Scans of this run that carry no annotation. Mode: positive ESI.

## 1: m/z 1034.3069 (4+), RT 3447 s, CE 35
574.2513 | 63; 798.3400 | 66; 997.3756 | 314; 1014.5427 | 66; 1016.5508 | 96; 1057.7065 | 129; 1106.3152 | 81; 1138.6899 | 71; 1764.5565 | 338; 1766.0857 | 615; 1787.5896 | 95; 1810.5081 | 93; 1827.7828 | 64; 1878.2462 | 153; 1882.8748 | 109; 1884.5824 | 101; 1890.4747 | 72; 1903.1569 | 469; 1942.5485 | 129; 1945.0231 | 329; 1946.3308 | 139; 1952.8107 | 625; 1956.1217 | 83; 1957.1282 | 151; 1959.9706 | 65; 1960.6481 | 828; 1963.0167 | 321; 1963.6329 | 90; 1967.3035 | 216; 1970.8099 | 1000; 1991.8676 | 157; 1992.8538 | 662; 1994.0803 | 293; 1994.7640 | 121; 1996.6193 | 371; 1999.3811 | 123

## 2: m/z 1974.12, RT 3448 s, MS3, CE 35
1635.8948 | 30; 1725.0527 | 49; 1766.6084 | 42; 1834.0190 | 43; 1860.6858 | 55; 1872.8389 | 178; 1881.0537 | 183; 1891.2710 | 37; 1915.9097 | 31; 1919.0830 | 284; 1926.3601 | 46; 1929.6616 | 1000; 1930.9849 | 141; 1934.1743 | 402; 1935.5833 | 186; 1937.5559 | 77; 1939.0569 | 44; 1940.2004 | 451; 1947.2581 | 125; 1948.8381 | 109; 1950.4766 | 76; 1953.7402 | 46; 1955.6863 | 426; 1957.7351 | 36; 1961.2563 | 68; 1962.9795 | 41; 1967.0369 | 244; 1968.3052 | 48; 1969.5361 | 181; 1971.4846 | 46

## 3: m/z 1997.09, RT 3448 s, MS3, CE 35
1801.3274 | 36; 1843.8726 | 35; 1860.8477 | 37; 1861.6443 | 60; 1896.6543 | 291; 1905.5139 | 85; 1916.8298 | 93; 1925.6628 | 1000; 1935.4412 | 163; 1938.4844 | 50; 1939.5251 | 81; 1940.6282 | 54; 1947.0845 | 30; 1949.9983 | 139; 1955.4910 | 216; 1956.4343 | 226; 1958.4158 | 50; 1967.1995 | 929; 1970.8049 | 38; 1972.5164 | 116; 1976.4126 | 134; 1981.1179 | 415; 1982.8145 | 36; 1986.0212 | 70; 1986.8936 | 44; 1989.4690 | 121; 1990.2046 | 62; 1992.2783 | 51; 1993.2664 | 174

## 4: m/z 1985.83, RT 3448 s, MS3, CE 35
1787.0093 | 38; 1788.5505 | 74; 1870.5293 | 625; 1880.3135 | 68; 1889.2773 | 359; 1926.8276 | 1000; 1950.1138 | 32; 1952.4773 | 348; 1964.4075 | 63; 1982.2268 | 97; 1983.2317 | 58

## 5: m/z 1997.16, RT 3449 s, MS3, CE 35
1878.9263 | 54; 1886.5806 | 191; 1895.2705 | 168; 1897.0261 | 39; 1905.8411 | 41; 1917.7922 | 50; 1921.5427 | 147; 1924.3008 | 72; 1930.9065 | 85; 1933.9329 | 64; 1938.9648 | 50; 1940.3076 | 435; 1942.1511 | 51; 1944.7283 | 71; 1945.5437 | 57; 1947.1970 | 68; 1948.5139 | 134; 1949.9001 | 120; 1954.8481 | 166; 1956.6755 | 47; 1957.4568 | 459; 1959.0151 | 42; 1960.2910 | 219; 1962.8923 | 114; 1965.3394 | 1000; 1966.8062 | 237; 1970.5010 | 911; 1972.9224 | 274; 1976.6726 | 248; 1978.3306 | 610; 1982.0471 | 82; 1983.8230 | 78; 1984.8350 | 607; 1990.6799 | 223; 1993.4490 | 66; 1994.7666 | 180

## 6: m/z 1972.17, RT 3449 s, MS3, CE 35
1803.3264 | 30; 1823.4751 | 35; 1850.0779 | 67; 1878.3533 | 56; 1900.8477 | 116; 1903.5894 | 102; 1906.9922 | 33; 1915.1870 | 49; 1927.2800 | 31; 1931.2886 | 356; 1934.1187 | 362; 1935.5493 | 134; 1936.5437 | 73; 1938.1516 | 252; 1945.7693 | 212; 1951.9302 | 559; 1956.5486 | 1000; 1957.7410 | 49; 1959.6030 | 195; 1963.6858 | 519

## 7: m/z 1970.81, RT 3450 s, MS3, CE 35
632.9539 | 80; 1783.6106 | 71; 1826.6765 | 111; 1835.9841 | 51; 1855.3979 | 54; 1857.9495 | 36; 1879.1594 | 38; 1879.8735 | 123; 1890.4172 | 56; 1892.6592 | 46; 1893.3745 | 519; 1901.5474 | 33; 1903.6443 | 31; 1908.4407 | 34; 1910.9988 | 806; 1914.1636 | 86; 1917.8054 | 38; 1925.5042 | 839; 1931.4749 | 90; 1932.4058 | 141; 1935.6389 | 35; 1937.6296 | 147; 1948.0593 | 158; 1949.3718 | 182; 1951.0374 | 33; 1957.6223 | 30; 1958.8557 | 156; 1960.3193 | 200; 1962.3596 | 199; 1963.7898 | 1000; 1965.6855 | 277; 1969.0869 | 122

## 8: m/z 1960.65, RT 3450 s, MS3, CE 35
1746.9011 | 32; 1818.8604 | 883; 1871.6516 | 118; 1875.3579 | 62; 1890.0681 | 54; 1900.1011 | 117; 1907.3513 | 278; 1918.4119 | 403; 1919.7053 | 43; 1924.7107 | 171; 1928.0750 | 466; 1934.9172 | 1000; 1936.2031 | 60; 1939.0093 | 99; 1941.2288 | 60; 1946.0410 | 205; 1954.9502 | 85; 1958.2859 | 174

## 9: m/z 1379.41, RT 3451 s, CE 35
540.4679 | 803; 697.2510 | 216; 735.1253 | 761; 736.5494 | 172; 809.6945 | 461; 1114.4636 | 545; 1264.3247 | 1000; 1361.2092 | 236

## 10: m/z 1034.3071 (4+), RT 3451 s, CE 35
639.7966 | 36; 935.6106 | 102; 1006.4561 | 73; 1016.3950 | 278; 1835.8175 | 152; 1846.8339 | 100; 1849.2878 | 79; 1894.3590 | 135; 1919.5774 | 282; 1943.7540 | 1000; 1950.5021 | 124; 1972.0753 | 198; 1973.2820 | 30; 1975.6793 | 31; 1976.6432 | 41; 1978.1764 | 210; 1984.2460 | 146; 1995.7186 | 49; 1998.3605 | 378

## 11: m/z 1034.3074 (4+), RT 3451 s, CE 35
539.2872 | 53; 640.6287 | 54; 707.7520 | 35; 836.4333 | 72; 935.4872 | 100; 990.6362 | 39; 998.6265 | 51; 1006.7068 | 56; 1016.6317 | 498; 1093.1387 | 120; 1775.3915 | 33; 1815.8842 | 55; 1839.3763 | 49; 1849.3851 | 43; 1854.5168 | 100; 1888.5369 | 49; 1934.1534 | 248; 1939.6184 | 34; 1944.4860 | 43; 1947.0963 | 68; 1954.7771 | 112; 1957.5216 | 256; 1960.9099 | 282; 1961.9735 | 38; 1973.2970 | 169; 1975.0780 | 1000; 1976.1171 | 132; 1980.3121 | 84; 1982.1244 | 141; 1982.7845 | 117; 1983.6342 | 319; 1984.6754 | 298; 1986.1819 | 269; 1986.8928 | 120; 1989.4449 | 61; 1993.0334 | 351

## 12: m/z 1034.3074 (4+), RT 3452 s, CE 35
496.3390 | 37; 622.3805 | 47; 639.4504 | 36; 708.3884 | 36; 836.6750 | 57; 934.9515 | 36; 935.7267 | 36; 990.6648 | 41; 998.7146 | 34; 1006.5383 | 72; 1015.6204 | 103; 1016.7467 | 119; 1866.9866 | 48; 1876.9594 | 41; 1889.1858 | 203; 1920.9086 | 157; 1933.1290 | 34; 1936.6190 | 39; 1939.8954 | 47; 1942.4125 | 32; 1943.3904 | 34; 1955.1111 | 61; 1962.6664 | 1000; 1966.1571 | 479; 1969.1561 | 478; 1975.0719 | 46; 1984.6830 | 72; 1989.5477 | 46; 1990.9836 | 52; 1991.7092 | 36; 1992.9545 | 313; 1996.3116 | 214; 1999.2528 | 145

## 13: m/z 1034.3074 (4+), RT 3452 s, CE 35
621.4723 | 34; 640.3796 | 38; 692.6182 | 48; 935.4900 | 102; 1006.5433 | 67; 1015.9827 | 42; 1016.6608 | 192; 1017.6921 | 58; 1739.8190 | 48; 1831.9768 | 172; 1845.0563 | 64; 1857.9391 | 175; 1887.9364 | 31; 1897.3959 | 37; 1911.1379 | 34; 1926.0577 | 90; 1932.3181 | 89; 1934.0906 | 38; 1935.3259 | 429; 1937.0983 | 1000; 1942.4973 | 146; 1945.7191 | 62; 1953.2000 | 84; 1954.5438 | 33; 1973.7545 | 42; 1976.5023 | 36; 1978.1721 | 39; 1982.1515 | 77; 1984.4540 | 382; 1985.0983 | 35; 1987.7043 | 44; 1994.5676 | 46; 1996.1949 | 57; 1997.2675 | 215

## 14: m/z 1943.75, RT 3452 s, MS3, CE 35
1827.4714 | 31; 1870.7285 | 105; 1873.4766 | 58; 1875.8171 | 87; 1889.1606 | 234; 1891.0701 | 59; 1900.9106 | 325; 1902.6982 | 356; 1909.2927 | 302; 1912.2810 | 113; 1924.4514 | 94; 1927.8123 | 437; 1938.3667 | 1000; 1940.5559 | 100

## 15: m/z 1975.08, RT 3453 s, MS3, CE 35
1791.9353 | 70; 1795.9744 | 194; 1836.1587 | 45; 1855.2378 | 37; 1857.5696 | 48; 1874.9131 | 88; 1902.0068 | 42; 1915.4011 | 33; 1928.9353 | 54; 1934.1533 | 140; 1935.7290 | 72; 1937.5652 | 42; 1944.4958 | 62; 1956.0540 | 114; 1962.7202 | 1000; 1968.3389 | 75; 1971.7925 | 43

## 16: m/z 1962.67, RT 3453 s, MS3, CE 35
1580.8667 | 31; 1746.6721 | 86; 1783.7383 | 811; 1819.9736 | 35; 1846.2864 | 123; 1865.3088 | 915; 1866.7805 | 50; 1867.6785 | 263; 1883.0850 | 35; 1885.6243 | 81; 1891.9717 | 334; 1904.8816 | 44; 1906.9990 | 127; 1909.0164 | 36; 1910.8950 | 100; 1924.0430 | 73; 1930.4565 | 168; 1933.0027 | 107; 1938.2166 | 36; 1940.4617 | 153; 1944.9021 | 59; 1946.1353 | 55; 1947.0515 | 71; 1949.2527 | 65; 1950.1160 | 63; 1951.5208 | 31; 1953.7864 | 109; 1956.8352 | 64; 1957.7368 | 45; 1960.0354 | 1000

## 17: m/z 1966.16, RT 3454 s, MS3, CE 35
616.5240 | 42; 1742.9197 | 75; 1772.2156 | 77; 1803.4326 | 562; 1807.6101 | 1000; 1819.8552 | 48; 1857.3455 | 161; 1865.5759 | 60; 1867.2141 | 300; 1871.9382 | 449; 1875.9600 | 62; 1878.3445 | 78; 1883.1550 | 66; 1886.8782 | 51; 1897.5510 | 68; 1899.7922 | 240; 1900.7156 | 427; 1901.3926 | 96; 1905.0078 | 48; 1906.9148 | 485; 1916.1221 | 89; 1919.3455 | 55; 1924.5618 | 41; 1928.7151 | 74; 1933.5586 | 926; 1937.4858 | 107; 1941.4021 | 383; 1942.3147 | 93; 1943.2646 | 145; 1944.7646 | 921; 1947.8906 | 46; 1954.2122 | 263; 1955.8333 | 64; 1956.6206 | 64; 1957.5925 | 60; 1960.7366 | 169

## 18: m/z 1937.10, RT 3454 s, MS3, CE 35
1405.0015 | 36; 1558.3225 | 40; 1732.3323 | 57; 1733.8623 | 47; 1792.5442 | 43; 1796.4407 | 38; 1813.2478 | 38; 1825.3870 | 352; 1841.8127 | 98; 1847.7263 | 83; 1849.3291 | 653; 1860.7397 | 418; 1864.5110 | 119; 1866.4490 | 59; 1872.9443 | 295; 1878.7058 | 36; 1880.2229 | 37; 1883.7568 | 80; 1887.9656 | 36; 1899.0488 | 36; 1902.6963 | 80; 1906.0251 | 71; 1907.7644 | 1000; 1910.6995 | 64; 1916.4915 | 140; 1920.6243 | 49; 1921.3777 | 30; 1928.4648 | 417; 1930.4102 | 79; 1932.7253 | 542; 1935.3025 | 56; 1937.0811 | 268

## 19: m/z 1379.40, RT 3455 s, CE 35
509.0894 | 329; 691.7037 | 394; 719.9718 | 398; 741.0448 | 1000; 970.9034 | 303; 989.2505 | 215; 1014.7400 | 425; 1029.4760 | 343; 1092.6407 | 225; 1231.5281 | 730; 1358.7223 | 111

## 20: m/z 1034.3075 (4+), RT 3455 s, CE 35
622.0291 | 87; 857.4734 | 79; 935.4247 | 198; 990.7766 | 113; 999.6960 | 153; 1016.5774 | 630; 1727.1971 | 217; 1774.4691 | 118; 1822.4236 | 243; 1830.4039 | 79; 1883.4753 | 798; 1884.8524 | 111; 1893.8407 | 916; 1900.8416 | 148; 1904.6866 | 73; 1913.0515 | 84; 1915.2258 | 84; 1918.7711 | 176; 1924.8132 | 260; 1941.7633 | 119; 1944.0516 | 884; 1957.8851 | 237; 1961.5790 | 604; 1963.7009 | 606; 1964.7421 | 167; 1966.1833 | 714; 1968.2968 | 79; 1973.2205 | 130; 1984.1786 | 1000; 1985.2504 | 346; 1987.2496 | 138; 1990.3782 | 187; 1993.8679 | 282; 1994.5427 | 98; 1997.9626 | 223; 1999.6750 | 870

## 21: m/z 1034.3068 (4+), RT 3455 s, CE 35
639.3713 | 100; 835.6466 | 122; 840.4752 | 78; 935.6108 | 200; 990.3230 | 124; 997.7361 | 106; 998.6427 | 115; 1006.7196 | 112; 1016.6050 | 1000; 1017.7322 | 97; 1138.0803 | 111; 1616.3477 | 80; 1850.8649 | 107; 1857.0834 | 87; 1878.0159 | 90; 1879.7142 | 124; 1898.0643 | 107; 1908.4846 | 132; 1918.2648 | 276; 1934.4037 | 119; 1954.0707 | 124; 1956.1866 | 163; 1957.4557 | 82; 1960.7610 | 459; 1962.2120 | 135; 1971.2981 | 245; 1972.3616 | 262; 1973.3851 | 104; 1977.5040 | 150; 1978.5087 | 192; 1979.2301 | 166; 1985.1793 | 801; 1990.4010 | 224; 1992.9270 | 79; 1994.7717 | 139; 1999.2952 | 151

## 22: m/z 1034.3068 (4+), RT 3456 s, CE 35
621.4444 | 54; 639.3546 | 41; 708.4326 | 35; 835.5388 | 49; 934.5947 | 109; 935.6578 | 54; 990.6622 | 36; 997.4487 | 40; 998.5403 | 40; 999.4763 | 39; 1005.5422 | 63; 1006.6494 | 41; 1015.6050 | 386; 1016.6996 | 357; 1860.7623 | 56; 1897.5170 | 38; 1898.8490 | 87; 1901.7921 | 78; 1914.0560 | 73; 1915.9750 | 59; 1918.5314 | 60; 1929.8456 | 46; 1933.7758 | 95; 1951.6024 | 41; 1954.9218 | 283; 1961.1898 | 74; 1972.5780 | 47; 1977.0437 | 134; 1977.7716 | 41; 1979.2867 | 38; 1981.9479 | 52; 1985.1292 | 268; 1986.2115 | 134; 1991.6720 | 56; 1998.4454 | 40; 1999.3190 | 1000

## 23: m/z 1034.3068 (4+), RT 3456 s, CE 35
640.4445 | 55; 935.4224 | 94; 998.6986 | 56; 1016.5474 | 181; 1017.5508 | 57; 1759.9899 | 42; 1857.8058 | 126; 1878.9696 | 59; 1889.7198 | 306; 1899.7745 | 105; 1912.3185 | 47; 1913.0123 | 193; 1918.1375 | 54; 1924.4147 | 48; 1927.1925 | 59; 1931.3801 | 45; 1932.6508 | 44; 1941.6946 | 76; 1949.7517 | 61; 1950.3907 | 132; 1951.7509 | 1000; 1952.7336 | 694; 1953.9862 | 634; 1958.3829 | 105; 1964.0413 | 51; 1971.2719 | 66; 1974.0057 | 586; 1976.2424 | 453; 1978.2312 | 60; 1980.1326 | 287; 1985.3978 | 352; 1989.6038 | 167; 1991.4052 | 227; 1992.1456 | 496; 1994.4113 | 74; 1995.3845 | 76

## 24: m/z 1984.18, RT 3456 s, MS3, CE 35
1838.0593 | 53; 1847.7170 | 30; 1875.0334 | 37; 1907.7251 | 75; 1915.8145 | 38; 1922.2766 | 743; 1924.0842 | 81; 1927.1541 | 73; 1932.2371 | 41; 1947.3411 | 76; 1948.2510 | 57; 1949.3730 | 34; 1951.2883 | 31; 1955.1814 | 739; 1955.9363 | 1000; 1959.8601 | 527; 1969.2710 | 130; 1974.1592 | 58; 1974.8867 | 44; 1979.0647 | 250; 1980.2180 | 188

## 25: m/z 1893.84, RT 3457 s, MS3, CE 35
1629.9609 | 60; 1716.2513 | 34; 1774.4750 | 72; 1827.2396 | 1000; 1841.0548 | 105; 1849.0375 | 157; 1880.7791 | 30; 1885.0500 | 39

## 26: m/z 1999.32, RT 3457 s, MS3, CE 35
1818.5750 | 76; 1854.4695 | 99; 1887.8193 | 107; 1894.8018 | 92; 1899.8394 | 493; 1903.0515 | 134; 1907.3479 | 667; 1908.9036 | 70; 1909.9817 | 99; 1911.5327 | 133; 1922.7825 | 402; 1924.1819 | 89; 1927.0991 | 188; 1927.7019 | 1000; 1939.6379 | 46; 1940.2756 | 202; 1944.4663 | 148; 1946.6228 | 208; 1949.2102 | 294; 1951.0564 | 365; 1954.8936 | 44; 1957.9109 | 51; 1960.1790 | 57; 1962.0854 | 150; 1964.4463 | 41; 1968.9119 | 990; 1975.0156 | 156; 1978.5454 | 117; 1980.7749 | 44; 1982.7268 | 118; 1987.1770 | 51; 1989.3264 | 44; 1992.0110 | 445; 1994.4912 | 219; 1995.2920 | 404; 1996.7366 | 58

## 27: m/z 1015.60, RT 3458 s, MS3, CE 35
364.7725 | 30; 373.2935 | 57; 391.2520 | 33; 409.6120 | 136; 414.4824 | 89; 496.2916 | 61; 532.1996 | 98; 574.1147 | 206; 602.5662 | 76; 606.4578 | 186; 620.7020 | 75; 621.6288 | 33; 625.7399 | 51; 644.5165 | 62; 689.5680 | 90; 708.5164 | 245; 718.2529 | 33; 720.8379 | 61; 790.4182 | 122; 791.5979 | 89; 799.6277 | 62; 817.7030 | 410; 835.6047 | 38; 900.6399 | 65; 915.7102 | 285; 916.6831 | 176; 918.3138 | 122; 918.9312 | 51; 954.6323 | 35; 970.4631 | 133; 971.8479 | 55; 987.7177 | 398; 997.6312 | 653; 998.6326 | 1000

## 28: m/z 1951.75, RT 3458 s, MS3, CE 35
1339.3340 | 44; 1706.9626 | 90; 1801.4971 | 180; 1824.8652 | 31; 1833.2505 | 410; 1850.3391 | 254; 1861.4097 | 111; 1865.0359 | 141; 1875.5520 | 34; 1877.3237 | 42; 1881.2349 | 432; 1883.2085 | 50; 1885.2581 | 76; 1892.4363 | 190; 1896.1648 | 113; 1896.9209 | 1000; 1900.3005 | 88; 1906.8596 | 41; 1911.5278 | 207; 1914.3694 | 217; 1918.9260 | 72; 1919.7000 | 186; 1920.3171 | 235; 1926.5103 | 329; 1928.2673 | 346; 1928.9446 | 31; 1933.7004 | 644; 1938.8621 | 103; 1941.2700 | 34; 1948.3477 | 37

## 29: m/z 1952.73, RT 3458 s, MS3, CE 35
1798.0305 | 56; 1870.7446 | 533; 1882.2249 | 358; 1885.9963 | 462; 1886.6404 | 90; 1897.5923 | 115; 1898.7666 | 315; 1900.4165 | 42; 1904.6692 | 48; 1920.2554 | 34; 1921.5725 | 37; 1926.3276 | 1000; 1928.7517 | 329; 1937.7444 | 45; 1947.7202 | 77

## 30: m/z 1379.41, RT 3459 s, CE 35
716.1794 | 608; 871.0969 | 90; 927.3275 | 443; 1115.8203 | 115; 1134.8955 | 246; 1184.7114 | 409; 1214.0896 | 202; 1295.1012 | 1000; 1343.8353 | 691; 1361.2158 | 156

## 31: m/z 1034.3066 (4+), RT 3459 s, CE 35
934.6245 | 44; 1015.6176 | 128; 1016.6285 | 62; 1924.6244 | 121; 1970.2806 | 51; 1990.4519 | 36; 1991.4871 | 57; 1995.4303 | 1000; 1997.9495 | 136

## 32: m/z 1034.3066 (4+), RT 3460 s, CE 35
574.2357 | 85; 818.4886 | 80; 819.7213 | 76; 935.7390 | 120; 997.6123 | 294; 1015.1165 | 64; 1016.5576 | 146; 1017.4619 | 88; 1057.8652 | 125; 1183.5905 | 78; 1221.3835 | 72; 1244.7286 | 58; 1252.8826 | 73; 1253.9666 | 88; 1820.7791 | 186; 1874.0310 | 67; 1914.1959 | 64; 1920.6506 | 70; 1921.5280 | 538; 1923.3914 | 464; 1930.3167 | 107; 1935.4895 | 143; 1937.9904 | 113; 1942.7982 | 48; 1950.7068 | 78; 1953.4222 | 62; 1959.2122 | 211; 1961.1329 | 231; 1962.9508 | 97; 1975.4558 | 67; 1981.0629 | 63; 1984.7810 | 62; 1992.8810 | 143; 1993.5538 | 1000; 1994.9281 | 256; 1999.8333 | 137

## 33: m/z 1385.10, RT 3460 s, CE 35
482.7538 | 72; 604.5515 | 46; 802.3915 | 98; 810.7112 | 92; 1058.4705 | 91; 1095.6681 | 35; 1114.4738 | 52; 1131.8982 | 105; 1152.0813 | 60; 1173.8115 | 457; 1230.4553 | 51; 1255.2665 | 36; 1332.6637 | 439; 1340.6694 | 89; 1356.6313 | 1000; 1357.6205 | 103; 1359.0018 | 1000; 1360.0154 | 125; 1363.5752 | 95; 1366.6616 | 673

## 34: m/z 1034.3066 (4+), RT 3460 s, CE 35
1017.6521 | 33; 1892.5056 | 1000; 1902.0652 | 70; 1915.4752 | 84; 1929.4152 | 60; 1946.1863 | 245; 1951.9928 | 76; 1960.9866 | 570; 1969.6808 | 101; 1973.6288 | 324; 1975.2347 | 73; 1977.2078 | 67; 1982.3092 | 43; 1989.3990 | 167; 1994.1027 | 52; 1995.7566 | 53

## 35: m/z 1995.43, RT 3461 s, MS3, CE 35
1844.0552 | 85; 1873.1172 | 94; 1895.1501 | 46; 1899.7646 | 115; 1900.4255 | 298; 1905.1064 | 72; 1907.2756 | 445; 1913.4138 | 45; 1915.6094 | 548; 1926.1711 | 191; 1942.0776 | 627; 1946.2087 | 61; 1947.2285 | 205; 1949.9094 | 44; 1952.7825 | 205; 1954.6760 | 59; 1956.6108 | 91; 1958.0647 | 54; 1962.5408 | 180; 1965.6147 | 47; 1968.7607 | 235; 1969.6548 | 126; 1970.4861 | 260; 1973.0525 | 72; 1975.9939 | 107; 1977.8640 | 66; 1979.8232 | 87; 1980.8254 | 448; 1983.5518 | 211; 1984.2268 | 172; 1985.9858 | 331; 1987.7297 | 67; 1989.1587 | 87; 1990.9182 | 757; 1991.9536 | 743; 1992.5850 | 1000

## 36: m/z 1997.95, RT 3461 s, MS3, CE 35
959.1418 | 36; 1770.0930 | 51; 1847.8965 | 106; 1855.9517 | 56; 1858.7192 | 79; 1887.3872 | 44; 1902.4104 | 54; 1908.3552 | 77; 1909.4934 | 32; 1910.3142 | 75; 1911.6760 | 95; 1913.8940 | 45; 1916.2185 | 77; 1922.7534 | 299; 1923.6091 | 108; 1927.9097 | 49; 1929.0688 | 35; 1938.4106 | 132; 1949.5176 | 69; 1954.1992 | 35; 1955.8938 | 34; 1958.1233 | 93; 1963.5847 | 110; 1965.2441 | 257; 1967.6814 | 68; 1969.0178 | 202; 1972.2161 | 451; 1973.5542 | 69; 1978.5334 | 124; 1985.1497 | 100; 1988.3557 | 95; 1992.2131 | 310; 1993.7371 | 177; 1994.5869 | 637; 1996.3987 | 1000

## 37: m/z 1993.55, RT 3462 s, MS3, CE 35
1787.6353 | 73; 1830.4209 | 35; 1883.8757 | 77; 1888.2332 | 37; 1906.5535 | 64; 1912.6028 | 45; 1928.3796 | 85; 1931.3767 | 150; 1939.4062 | 55; 1943.9292 | 53; 1959.5315 | 35; 1975.0408 | 822; 1986.1438 | 169; 1987.8293 | 35; 1989.7644 | 1000; 1991.9604 | 240

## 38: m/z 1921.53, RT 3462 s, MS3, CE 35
1809.2117 | 56; 1879.0078 | 45; 1882.1882 | 50; 1884.1658 | 132; 1897.2756 | 1000; 1900.6243 | 68; 1901.6350 | 46; 1912.6106 | 141

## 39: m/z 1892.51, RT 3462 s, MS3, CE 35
1823.2013 | 30; 1832.7498 | 93; 1837.8375 | 122; 1850.9856 | 67; 1861.8368 | 455; 1881.4348 | 1000

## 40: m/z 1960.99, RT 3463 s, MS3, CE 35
1362.5769 | 41; 1820.7974 | 51; 1821.4194 | 74; 1829.3525 | 113; 1841.3823 | 43; 1855.1460 | 279; 1856.5208 | 89; 1867.7107 | 35; 1870.6938 | 283; 1874.3860 | 43; 1875.2207 | 149; 1879.6228 | 50; 1886.1121 | 46; 1890.7952 | 66; 1898.3713 | 67; 1899.9082 | 30; 1906.1511 | 52; 1908.0071 | 362; 1910.1123 | 59; 1912.6499 | 120; 1913.8247 | 75; 1914.9014 | 36; 1918.6575 | 47; 1920.7952 | 629; 1930.1160 | 384; 1932.3440 | 122; 1933.8713 | 68; 1934.8115 | 166; 1938.5281 | 1000; 1940.0667 | 40; 1941.8806 | 92; 1947.4851 | 268; 1949.2932 | 55; 1951.2410 | 65; 1957.5674 | 283; 1959.3401 | 202

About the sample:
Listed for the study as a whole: food metagenome, blank sample
Mass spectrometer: LTQ-FT (Thermo Fisher Scientific)
Sample: organism: food metagenome; food: Cheeses (processed)
Data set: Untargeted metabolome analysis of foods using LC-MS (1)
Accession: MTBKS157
